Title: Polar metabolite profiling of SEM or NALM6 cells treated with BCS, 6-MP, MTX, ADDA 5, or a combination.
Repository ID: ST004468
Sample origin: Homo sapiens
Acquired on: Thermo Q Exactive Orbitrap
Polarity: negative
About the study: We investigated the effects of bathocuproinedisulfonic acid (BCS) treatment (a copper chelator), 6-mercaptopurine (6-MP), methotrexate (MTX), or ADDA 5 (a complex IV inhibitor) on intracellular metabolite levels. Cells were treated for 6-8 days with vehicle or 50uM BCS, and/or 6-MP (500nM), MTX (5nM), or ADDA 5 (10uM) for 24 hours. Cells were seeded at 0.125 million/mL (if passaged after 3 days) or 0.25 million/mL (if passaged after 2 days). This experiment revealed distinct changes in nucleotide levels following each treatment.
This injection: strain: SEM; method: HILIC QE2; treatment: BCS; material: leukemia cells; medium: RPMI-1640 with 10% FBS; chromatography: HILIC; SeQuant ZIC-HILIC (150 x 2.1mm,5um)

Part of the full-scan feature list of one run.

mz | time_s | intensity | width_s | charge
152.037 | 5 | 1.6e5 | 6 | -
94.981 | 17 | 2.0e6 | 5 | -
80.965 | 28 | 8.7e5 | 47 | -
94.981 | 30 | 2.1e6 | 6 | -
128.037 | 61 | 2.3e5 | 16 | -
94.981 | 83 | 2.2e6 | 8 | -
106.042 | 84 | 1.3e5 | 75 | -
135.946 | 90 | 6.8e5 | 196 | -
137.942 | 90 | 3.0e5 | 174 | -
245.972 | 101 | 3.5e5 | 12 | 1
747.521 | 104 | 9.1e5 | 9 | -
775.554 | 104 | 3.8e5 | 9 | -
865.508 | 104 | 2.3e5 | 9 | 1
819.522 | 104 | 2.3e5 | 7 | 1
98.509 | 104 | 2.2e5 | 7 | -
913.584 | 104 | 1.9e5 | 7 | 1
867.522 | 104 | 1.8e5 | 7 | 1
773.538 | 104 | 1.5e5 | 9 | -
98.396 | 104 | 1.3e5 | 7 | -
909.553 | 104 | 1.3e5 | 4 | -
769.508 | 104 | 1.3e5 | 7 | -
534.302 | 105 | 2.0e5 | 10 | 1
465.305 | 105 | 1.8e5 | 7 | 1
883.539 | 106 | 1.7e6 | 10 | 1
484.306 | 106 | 8.9e5 | 8 | 1
810.533 | 106 | 8.7e5 | 9 | 1
836.550 | 106 | 8.0e5 | 9 | 1
834.532 | 106 | 7.8e5 | 10 | 1
786.534 | 106 | 7.8e5 | 13 | 1
760.519 | 106 | 7.5e5 | 12 | 1
748.531 | 106 | 7.1e5 | 15 | 1
838.566 | 106 | 6.7e5 | 9 | 1
393.769 | 106 | 5.6e5 | 9 | 2
812.548 | 106 | 5.5e5 | 12 | 1
861.556 | 106 | 4.6e5 | 12 | 1
857.524 | 106 | 4.5e5 | 12 | 1
98.398 | 106 | 4.0e5 | 9 | -
863.570 | 106 | 3.5e5 | 12 | 1
768.554 | 106 | 3.2e5 | 7 | -
776.561 | 106 | 3.0e5 | 9 | 1
626.273 | 106 | 2.2e5 | 9 | 1
911.569 | 106 | 2.1e5 | 7 | 1
87.619 | 106 | 2.0e5 | 10 | -
945.360 | 106 | 2.0e5 | 7 | -
746.513 | 106 | 2.0e5 | 12 | -
774.538 | 106 | 2.0e5 | 9 | -
134.896 | 106 | 1.4e5 | 10 | -
473.283 | 106 | 1.3e5 | 8 | 1
654.304 | 107 | 1.4e6 | 7 | 1
282.280 | 107 | 3.5e5 | 7 | -
434.309 | 107 | 2.6e5 | 6 | -
328.286 | 107 | 2.3e5 | 7 | 1
764.528 | 107 | 1.0e6 | 22 | 1
284.260 | 107 | 9.3e5 | 7 | 1
723.520 | 107 | 4.7e5 | 15 | -
745.561 | 107 | 1.9e5 | 7 | -
392.761 | 107 | 1.6e5 | 7 | -
826.564 | 107 | 1.4e5 | 6 | -
312.291 | 108 | 9.5e5 | 9 | 1
766.545 | 109 | 2.1e6 | 31 | 1
325.185 | 109 | 1.4e6 | 10 | 1
750.549 | 109 | 1.2e6 | 20 | 1
742.542 | 109 | 7.0e5 | 25 | -
738.511 | 109 | 2.6e5 | 7 | -
536.505 | 109 | 2.2e5 | 12 | -
856.612 | 109 | 2.2e5 | 7 | -
806.559 | 109 | 1.7e5 | 6 | -
303.233 | 109 | 1.4e5 | 16 | -
846.592 | 110 | 1.5e6 | 42 | -
842.561 | 110 | 1.2e6 | 29 | -
722.516 | 110 | 9.7e5 | 19 | -
848.606 | 110 | 8.2e5 | 47 | 1
744.558 | 110 | 4.5e5 | 12 | -
269.249 | 110 | 4.1e5 | 12 | -
229.987 | 110 | 3.7e5 | 10 | -
892.575 | 110 | 3.7e5 | 20 | 1
854.597 | 110 | 3.0e5 | 15 | 1
894.590 | 110 | 2.7e5 | 28 | -
698.561 | 110 | 2.4e5 | 13 | -
378.819 | 110 | 2.3e5 | 4 | -
106.996 | 110 | 2.2e5 | 6 | -
699.500 | 110 | 2.1e5 | 7 | -
317.143 | 110 | 1.6e5 | 8 | -
298.943 | 110 | 1.4e5 | 5 | -
333.173 | 110 | 1.3e5 | 4 | -
94.225 | 110 | 1.3e5 | 7 | -
379.199 | 111 | 6.4e5 | 7 | -
339.200 | 111 | 4.3e5 | 10 | -
297.153 | 111 | 4.2e5 | 12 | 1
394.007 | 111 | 3.5e5 | 10 | -
410.996 | 111 | 1.8e5 | 6 | -
792.543 | 112 | 1.5e6 | 31 | 1
868.576 | 112 | 1.4e6 | 20 | 1
818.559 | 112 | 1.2e6 | 29 | 1
311.169 | 112 | 1.0e6 | 10 | 1
265.148 | 112 | 7.0e5 | 10 | -
794.555 | 112 | 5.6e5 | 23 | 1
108.004 | 112 | 3.9e5 | 9 | -
828.579 | 112 | 3.8e5 | 19 | -
282.252 | 112 | 3.5e5 | 9 | -
336.327 | 112 | 3.1e5 | 9 | -
716.526 | 112 | 2.7e5 | 12 | -
258.977 | 112 | 2.6e5 | 8 | -
426.987 | 112 | 2.4e5 | 12 | -
307.970 | 112 | 2.0e5 | 10 | -
94.995 | 112 | 2.0e5 | 6 | -
277.145 | 112 | 1.7e5 | 4 | -
463.767 | 112 | 1.5e5 | 10 | -
571.167 | 112 | 1.5e5 | 7 | -
243.990 | 112 | 1.3e5 | 9 | -
447.135 | 113 | 1.0e6 | 10 | 1
281.249 | 113 | 9.2e5 | 12 | -
290.990 | 113 | 8.5e5 | 12 | 1
277.975 | 113 | 2.8e5 | 8 | -
310.977 | 113 | 1.3e5 | 6 | -
352.971 | 113 | 2.2e6 | 10 | 1
870.591 | 113 | 1.4e6 | 29 | 1
847.596 | 113 | 1.1e6 | 32 | -
151.982 | 113 | 1.0e6 | 13 | -
420.033 | 113 | 8.9e5 | 12 | -
279.160 | 113 | 8.6e5 | 8 | -
122.992 | 113 | 8.6e5 | 12 | -
337.013 | 113 | 7.6e5 | 12 | 1
844.575 | 113 | 7.6e5 | 14 | 1
94.753 | 113 | 7.2e5 | 13 | -
94.114 | 113 | 6.9e5 | 12 | -
363.979 | 113 | 6.3e5 | 10 | -
391.024 | 113 | 5.9e5 | 10 | -
318.998 | 113 | 5.1e5 | 13 | -
289.024 | 113 | 5.0e5 | 10 | -
230.995 | 113 | 4.9e5 | 10 | -
182.029 | 113 | 4.8e5 | 10 | -
288.016 | 113 | 4.4e5 | 9 | -
135.987 | 113 | 4.3e5 | 9 | -
341.061 | 113 | 4.0e5 | 10 | -
878.977 | 113 | 3.7e5 | 6 | -
195.013 | 113 | 3.6e5 | 13 | -
253.217 | 113 | 3.4e5 | 13 | -
105.752 | 113 | 3.3e5 | 14 | -
106.996 | 113 | 3.2e5 | 7 | -
168.985 | 113 | 3.1e5 | 12 | -
388.061 | 113 | 2.9e5 | 10 | -
438.991 | 113 | 2.9e5 | 13 | -
235.171 | 113 | 2.7e5 | 5 | -
799.256 | 113 | 2.5e5 | 7 | -
410.001 | 113 | 2.1e5 | 10 | -
261.980 | 113 | 2.0e5 | 11 | -
699.565 | 113 | 1.6e5 | 8 | -
171.989 | 113 | 1.4e5 | 6 | -
317.036 | 113 | 1.3e5 | 6 | -
270.252 | 113 | 1.2e5 | 7 | -
224.003 | 114 | 1.9e6 | 13 | -
305.019 | 114 | 1.1e6 | 13 | -
334.002 | 114 | 6.7e5 | 9 | -
257.990 | 114 | 4.0e5 | 14 | -
482.757 | 114 | 2.9e5 | 10 | -
249.186 | 114 | 2.5e5 | 9 | -
522.922 | 114 | 1.4e5 | 16 | -
168.967 | 114 | 1.5e6 | 12 | -
408.981 | 114 | 1.4e6 | 12 | -
227.202 | 114 | 1.1e6 | 10 | 1
185.970 | 114 | 1.1e6 | 13 | -
179.018 | 114 | 8.5e5 | 13 | -
212.003 | 114 | 7.9e5 | 13 | -
248.080 | 114 | 6.1e5 | 10 | 2
193.161 | 114 | 5.9e5 | 9 | -
843.564 | 114 | 5.4e5 | 29 | -
316.011 | 114 | 5.2e5 | 10 | -
214.001 | 114 | 4.7e5 | 9 | -
225.011 | 114 | 4.7e5 | 12 | -
239.129 | 114 | 4.4e5 | 9 | -
866.560 | 114 | 4.0e5 | 13 | -
241.218 | 114 | 3.8e5 | 12 | -
815.031 | 114 | 3.6e5 | 13 | -
221.155 | 114 | 3.5e5 | 8 | -
251.096 | 114 | 3.2e5 | 8 | -
164.019 | 114 | 3.2e5 | 20 | -
280.164 | 114 | 3.1e5 | 5 | -
806.596 | 114 | 3.1e5 | 20 | -
154.964 | 114 | 3.1e5 | 12 | -
473.074 | 114 | 2.9e5 | 14 | -
743.545 | 114 | 2.9e5 | 38 | -
832.988 | 114 | 2.7e5 | 10 | -
840.545 | 114 | 2.7e5 | 16 | -
299.260 | 114 | 2.5e5 | 14 | -
94.226 | 114 | 2.3e5 | 9 | -
94.113 | 114 | 2.3e5 | 10 | -
738.511 | 114 | 2.1e5 | 9 | -
255.197 | 114 | 2.0e5 | 6 | -
94.996 | 114 | 2.0e5 | 7 | -
263.979 | 114 | 1.9e5 | 9 | -
275.020 | 114 | 1.9e5 | 9 | -
251.165 | 114 | 1.8e5 | 7 | -
486.940 | 114 | 1.6e5 | 4 | -
291.003 | 114 | 1.6e5 | 8 | -
259.984 | 116 | 1.8e6 | 13 | -
277.181 | 116 | 8.3e5 | 10 | 1
336.013 | 116 | 4.1e5 | 13 | -
226.108 | 116 | 2.7e5 | 12 | -
307.003 | 116 | 2.3e5 | 9 | -
416.947 | 116 | 2.0e5 | 17 | -
373.991 | 116 | 1.4e5 | 16 | -
124.000 | 116 | 1.2e6 | 17 | -
379.203 | 116 | 8.4e5 | 6 | 1
410.979 | 116 | 6.7e5 | 8 | -
382.997 | 116 | 6.3e5 | 10 | -
210.042 | 116 | 5.8e5 | 25 | -
482.255 | 116 | 4.5e5 | 16 | -
195.140 | 116 | 4.1e5 | 12 | -
150.016 | 116 | 4.0e5 | 13 | -
506.978 | 116 | 3.9e5 | 8 | -
423.226 | 116 | 3.6e5 | 13 | -
378.804 | 116 | 3.5e5 | 6 | -
321.002 | 116 | 3.0e5 | 11 | -
439.113 | 116 | 3.0e5 | 13 | 1
269.139 | 116 | 2.8e5 | 12 | -
303.016 | 116 | 2.5e5 | 9 | -
295.155 | 116 | 2.5e5 | 9 | -
806.559 | 116 | 2.3e5 | 12 | -
485.992 | 116 | 2.3e5 | 20 | -
297.244 | 116 | 2.0e5 | 13 | -
421.038 | 116 | 1.7e5 | 6 | -
283.192 | 116 | 1.5e5 | 10 | -
425.004 | 117 | 1.3e6 | 5 | -
274.003 | 117 | 1.2e6 | 14 | 1
763.565 | 117 | 1.1e6 | 34 | 1
199.171 | 117 | 1.0e6 | 13 | -
205.161 | 117 | 5.3e5 | 19 | -
798.253 | 117 | 4.9e5 | 13 | -
233.155 | 117 | 4.6e5 | 18 | -
241.181 | 117 | 3.6e5 | 7 | -
751.553 | 117 | 3.4e5 | 39 | -
269.212 | 117 | 3.3e5 | 10 | -
271.228 | 117 | 3.0e5 | 12 | -
409.985 | 117 | 2.5e5 | 11 | -
154.049 | 117 | 2.5e5 | 10 | -
285.207 | 117 | 2.5e5 | 6 | -
226.004 | 117 | 2.4e5 | 6 | -
227.166 | 117 | 2.4e5 | 8 | -
247.171 | 117 | 2.3e5 | 8 | -
354.102 | 117 | 2.1e5 | 8 | -
826.564 | 117 | 2.1e5 | 10 | -
239.060 | 117 | 2.0e5 | 9 | -
257.212 | 117 | 1.8e5 | 3 | -
101.061 | 117 | 1.8e5 | 6 | -
225.931 | 117 | 1.7e5 | 6 | -
195.071 | 117 | 1.7e5 | 9 | -
422.758 | 117 | 1.6e5 | 6 | -
226.000 | 117 | 1.5e5 | 3 | -
244.018 | 117 | 1.5e5 | 6 | -
257.176 | 117 | 1.4e5 | 12 | -
243.011 | 117 | 1.3e5 | 3 | -
236.106 | 118 | 3.1e5 | 10 | -
456.974 | 119 | 1.7e6 | 12 | 1
249.150 | 119 | 4.2e5 | 11 | -
213.187 | 119 | 3.9e5 | 12 | -
223.135 | 119 | 3.5e5 | 13 | -
154.986 | 119 | 3.1e5 | 13 | -
223.029 | 119 | 2.6e5 | 9 | -
749.538 | 119 | 2.0e5 | 9 | -
107.992 | 119 | 1.8e5 | 10 | -
305.977 | 119 | 1.8e5 | 13 | -
890.559 | 119 | 1.6e5 | 12 | -
267.160 | 119 | 1.4e5 | 3 | -
229.145 | 119 | 1.4e5 | 12 | -
504.977 | 119 | 1.2e5 | 10 | -
393.023 | 120 | 5.9e5 | 10 | -
352.981 | 120 | 4.1e5 | 16 | -
171.140 | 120 | 2.0e6 | 15 | 1
349.978 | 120 | 1.1e6 | 12 | -
185.156 | 120 | 7.0e5 | 13 | -
332.975 | 120 | 4.6e5 | 12 | -
860.615 | 120 | 4.5e5 | 25 | -
209.156 | 120 | 4.1e5 | 15 | -
213.150 | 120 | 3.5e5 | 13 | -
211.135 | 120 | 3.5e5 | 10 | -
379.197 | 120 | 3.2e5 | 4 | -
251.483 | 120 | 2.5e5 | 12 | -
867.564 | 120 | 2.2e5 | 4 | -
778.565 | 120 | 2.1e5 | 7 | -
500.278 | 120 | 1.9e5 | 10 | -
765.572 | 120 | 1.8e5 | 22 | -
745.561 | 120 | 1.8e5 | 25 | -
505.970 | 120 | 1.8e5 | 10 | -
832.575 | 120 | 1.8e5 | 7 | -
241.145 | 120 | 1.7e5 | 18 | -
252.482 | 120 | 1.7e5 | 5 | -
499.100 | 120 | 1.6e5 | 7 | -
229.181 | 120 | 1.5e5 | 12 | -
181.055 | 120 | 1.4e5 | 9 | -
423.221 | 120 | 1.4e5 | 5 | -
181.993 | 120 | 1.4e5 | 15 | -
287.223 | 120 | 1.2e5 | 9 | -
503.974 | 121 | 3.2e5 | 12 | -
639.902 | 121 | 2.7e5 | 13 | 1
616.474 | 121 | 1.6e5 | 13 | -
197.156 | 122 | 1.6e5 | 7 | -
300.045 | 122 | 1.4e5 | 17 | -
498.290 | 123 | 5.2e5 | 12 | 1
551.957 | 123 | 2.5e5 | 12 | -
253.145 | 123 | 1.6e5 | 10 | -
258.008 | 123 | 5.8e5 | 19 | -
138.003 | 123 | 4.5e5 | 16 | -
270.208 | 123 | 3.0e5 | 12 | -
199.135 | 123 | 2.9e5 | 16 | -
332.985 | 123 | 2.8e5 | 15 | -
262.064 | 123 | 1.7e5 | 10 | -
187.135 | 123 | 1.4e5 | 10 | -
249.032 | 123 | 1.3e5 | 8 | -
584.358 | 124 | 4.1e5 | 16 | 1
582.343 | 124 | 2.1e5 | 15 | 1
289.102 | 125 | 2.2e6 | 10 | 1
165.042 | 125 | 7.4e5 | 10 | -
135.031 | 125 | 3.3e5 | 10 | -
556.327 | 125 | 3.2e5 | 13 | -
757.100 | 125 | 2.5e5 | 10 | -
201.114 | 125 | 2.4e5 | 22 | -
149.011 | 125 | 1.8e5 | 10 | -
116.930 | 125 | 1.7e5 | 23 | -
256.192 | 125 | 1.6e5 | 11 | -
437.268 | 125 | 1.5e5 | 10 | -
154.964 | 125 | 1.3e5 | 16 | -
153.093 | 125 | 1.2e5 | 18 | -
316.040 | 126 | 1.2e6 | 12 | -
177.093 | 126 | 2.8e5 | 16 | -
214.010 | 126 | 2.8e5 | 10 | -
332.071 | 126 | 2.5e5 | 12 | -
117.036 | 126 | 1.9e5 | 9 | -
318.968 | 126 | 1.8e5 | 12 | -
301.011 | 126 | 1.4e5 | 9 | -
471.070 | 126 | 1.4e5 | 9 | -
699.500 | 126 | 1.3e5 | 21 | -
591.944 | 127 | 1.6e5 | 13 | 1
212.013 | 128 | 7.5e5 | 12 | -
221.083 | 128 | 3.7e5 | 12 | -
211.098 | 128 | 3.3e5 | 10 | -
229.959 | 128 | 3.1e5 | 16 | -
167.109 | 128 | 1.9e5 | 15 | -
279.045 | 128 | 1.8e5 | 15 | -
254.040 | 129 | 2.6e5 | 10 | -
376.062 | 129 | 2.0e5 | 13 | -
151.011 | 130 | 1.4e6 | 15 | 1
123.016 | 130 | 7.5e5 | 16 | -
770.058 | 130 | 6.5e5 | 12 | -
448.307 | 130 | 3.9e5 | 12 | 1
334.032 | 130 | 3.0e5 | 10 | -
167.039 | 130 | 2.5e5 | 12 | -
136.024 | 130 | 1.7e5 | 15 | -
154.006 | 130 | 1.6e5 | 6 | -
304.022 | 130 | 1.5e5 | 13 | -
153.993 | 130 | 1.5e5 | 13 | -
154.997 | 130 | 1.3e5 | 9 | -
284.050 | 132 | 8.0e5 | 10 | 1
257.981 | 132 | 3.4e5 | 13 | 1
307.112 | 132 | 1.5e5 | 11 | -
389.129 | 132 | 1.4e5 | 10 | -
254.052 | 132 | 1.3e6 | 10 | 1
378.023 | 132 | 1.0e6 | 10 | -
149.037 | 132 | 7.4e5 | 10 | -
152.019 | 132 | 4.2e5 | 10 | -
226.182 | 132 | 4.1e5 | 20 | -
133.042 | 132 | 3.6e5 | 12 | -
185.119 | 132 | 3.6e5 | 19 | -
165.032 | 132 | 2.6e5 | 12 | -
170.987 | 132 | 2.4e5 | 9 | -
255.984 | 132 | 2.2e5 | 10 | -
856.612 | 132 | 1.8e5 | 31 | 1
254.023 | 132 | 1.7e5 | 7 | -
317.044 | 132 | 1.7e5 | 12 | -
772.057 | 132 | 1.6e5 | 10 | -
896.606 | 132 | 1.3e5 | 19 | -
288.045 | 132 | 1.2e5 | 21 | -
413.064 | 133 | 3.5e5 | 10 | 1
457.054 | 133 | 1.1e6 | 10 | 1
80.965 | 133 | 8.8e5 | 158 | -
197.997 | 133 | 6.5e5 | 10 | -
393.981 | 133 | 5.1e5 | 10 | 1
182.039 | 133 | 3.9e5 | 12 | -
366.064 | 133 | 3.7e5 | 9 | 1
322.074 | 133 | 2.9e5 | 10 | -
199.995 | 133 | 2.7e5 | 9 | -
154.007 | 133 | 2.6e5 | 6 | -
716.527 | 133 | 2.2e5 | 25 | -
106.042 | 133 | 2.0e5 | 6 | -
240.078 | 135 | 2.1e5 | 9 | -
693.112 | 135 | 1.4e5 | 9 | 1
771.061 | 135 | 2.4e5 | 10 | -
139.024 | 135 | 1.8e5 | 12 | -
184.018 | 135 | 1.4e5 | 6 | -
224.039 | 135 | 1.4e5 | 10 | -
126.906 | 135 | 1.3e5 | 13 | -
155.109 | 135 | 1.2e5 | 12 | -
366.023 | 136 | 1.5e5 | 12 | -
295.898 | 136 | 4.8e5 | 9 | -
438.992 | 136 | 2.2e5 | 16 | 1
202.034 | 136 | 1.8e5 | 7 | -
159.104 | 136 | 1.4e5 | 13 | -
359.172 | 136 | 1.3e5 | 10 | -
231.975 | 137 | 4.8e5 | 9 | 1
304.040 | 137 | 1.8e5 | 7 | -
